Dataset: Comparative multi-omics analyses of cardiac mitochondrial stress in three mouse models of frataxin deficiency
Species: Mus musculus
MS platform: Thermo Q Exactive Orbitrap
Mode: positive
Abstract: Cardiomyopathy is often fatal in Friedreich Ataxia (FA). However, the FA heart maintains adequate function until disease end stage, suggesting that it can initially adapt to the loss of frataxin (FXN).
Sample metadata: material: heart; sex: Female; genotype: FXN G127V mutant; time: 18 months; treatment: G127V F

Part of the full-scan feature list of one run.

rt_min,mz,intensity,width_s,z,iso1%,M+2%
1.83,520.395,4.1e5,9,2,65,-
1.83,654.332,3.7e5,10,1,37,-
1.83,549.416,2.2e5,8,2,58,-
1.83,653.427,2.1e5,9,2,63,-
1.83,785.506,1.6e5,9,2,74,-
1.83,449.349,1.5e5,11,1,34,-
1.83,796.541,1.5e5,10,1,53,-
1.83,704.516,1.3e5,10,1,31,-
1.83,493.353,1.1e5,9,2,48,-
1.83,840.568,9.1e4,10,1,44,-
1.83,515.366,8.9e4,10,2,70,-
1.83,598.453,8.7e4,12,-,-,-
1.83,836.593,8.6e4,6,-,-,-
1.83,610.184,7.7e4,27,1,54,-
1.83,554.176,7.6e4,11,-,-,-
1.83,433.332,7.1e4,8,-,-,-
1.83,471.340,7.0e4,11,2,72,-
1.83,684.203,7.0e4,52,-,-,-
1.83,427.315,6.9e4,12,-,-,-
1.83,449.327,6.9e4,10,-,-,-
1.83,628.195,5.9e4,11,1,62,-
1.83,603.418,5.7e4,5,-,-,-
1.83,399.251,5.5e4,5,-,-,-
1.83,473.328,5.3e4,6,-,-,-
1.83,453.840,5.3e4,6,-,-,-
1.83,647.443,5.2e4,5,-,-,-
1.83,737.502,4.3e4,5,-,-,-
1.83,694.521,3.9e4,6,-,-,-
1.83,702.214,3.8e4,6,-,-,-
1.85,664.463,3.9e5,11,1,36,-
1.85,620.437,3.6e5,11,1,37,-
1.85,708.489,3.1e5,10,1,42,-
1.85,540.411,2.8e5,10,1,37,-
1.85,697.453,2.7e5,9,2,76,-
1.85,675.441,2.6e5,7,2,66,-
1.85,741.480,2.6e5,10,2,72,-
1.85,719.466,2.4e5,9,2,86,-
1.85,752.516,2.4e5,9,1,41,-
1.85,763.493,1.9e5,9,2,91,-
1.85,631.414,1.5e5,9,2,60,-
1.85,542.390,1.4e5,10,1,28,-
1.85,512.416,1.4e5,11,-,-,-
1.85,660.489,1.4e5,10,1,36,-
1.85,807.519,1.3e5,7,2,105,-
1.85,713.449,1.2e5,9,2,61,-
1.85,609.401,1.1e5,10,2,73,-
1.85,669.422,1.0e5,10,2,75,-
1.85,587.388,1.0e5,6,-,-,-
1.85,829.531,9.9e4,9,2,67,-
1.85,600.468,9.0e4,9,-,-,-
1.85,770.668,8.7e4,7,-,-,-
1.85,644.495,8.0e4,11,-,-,-
1.85,682.363,8.0e4,11,-,-,-
1.85,683.438,7.8e4,7,2,58,-
1.85,444.331,7.7e4,6,-,-,-
1.85,792.563,7.4e4,9,-,-,-
1.85,727.464,7.1e4,9,-,-,-
1.85,536.166,7.1e4,36,-,-,-
1.85,581.405,7.1e4,9,2,53,-
1.85,749.477,7.0e4,7,-,-,-
1.85,661.425,6.7e4,9,-,-,-
1.85,639.412,6.6e4,7,-,-,-
1.85,705.451,6.5e4,7,-,-,-
1.85,771.490,6.2e4,6,-,-,-
1.85,625.432,5.9e4,6,-,-,-
1.85,852.047,5.7e4,7,-,-,-
1.85,600.432,5.5e4,9,-,-,-
1.85,658.474,5.1e4,9,-,-,-
1.85,688.520,4.9e4,10,-,-,-
1.85,480.157,4.1e4,9,-,-,-
1.85,873.558,4.0e4,7,-,-,-
1.85,537.536,3.8e4,7,-,-,-
1.85,679.461,3.7e4,5,-,-,-
1.85,691.470,3.6e4,5,-,-,-
1.88,576.411,3.8e5,10,1,30,-
1.88,482.369,3.5e5,12,1,30,-
1.88,532.385,2.8e5,12,1,37,-
1.88,437.194,2.1e5,21,1,37,-
1.88,563.377,2.0e5,12,-,-,-
1.88,488.358,1.8e5,12,1,24,-
1.88,434.313,1.5e5,14,-,-,-
1.88,468.390,1.3e5,14,-,-,-
1.88,768.538,1.3e5,11,1,54,-
1.88,398.242,1.2e5,17,-,-,-
1.88,572.437,1.2e5,12,-,-,-
1.88,556.442,1.2e5,11,-,-,-
1.88,691.435,1.1e5,9,2,73,-
1.88,484.347,1.0e5,14,-,-,-
1.88,625.395,9.9e4,12,2,60,-
1.88,748.542,9.9e4,10,1,47,-
1.88,537.379,9.3e4,10,2,61,-
1.88,757.475,7.9e4,10,2,76,-
1.88,614.448,6.7e4,9,-,-,-
1.88,603.382,6.6e4,9,-,-,-
1.88,556.406,6.4e4,11,-,-,-
1.88,581.370,5.3e4,9,-,-,-
1.88,779.488,5.3e4,9,-,-,-
1.90,498.364,2.1e5,11,1,26,-
1.90,528.411,2.1e5,12,1,41,-
1.90,424.363,1.2e5,11,-,-,-
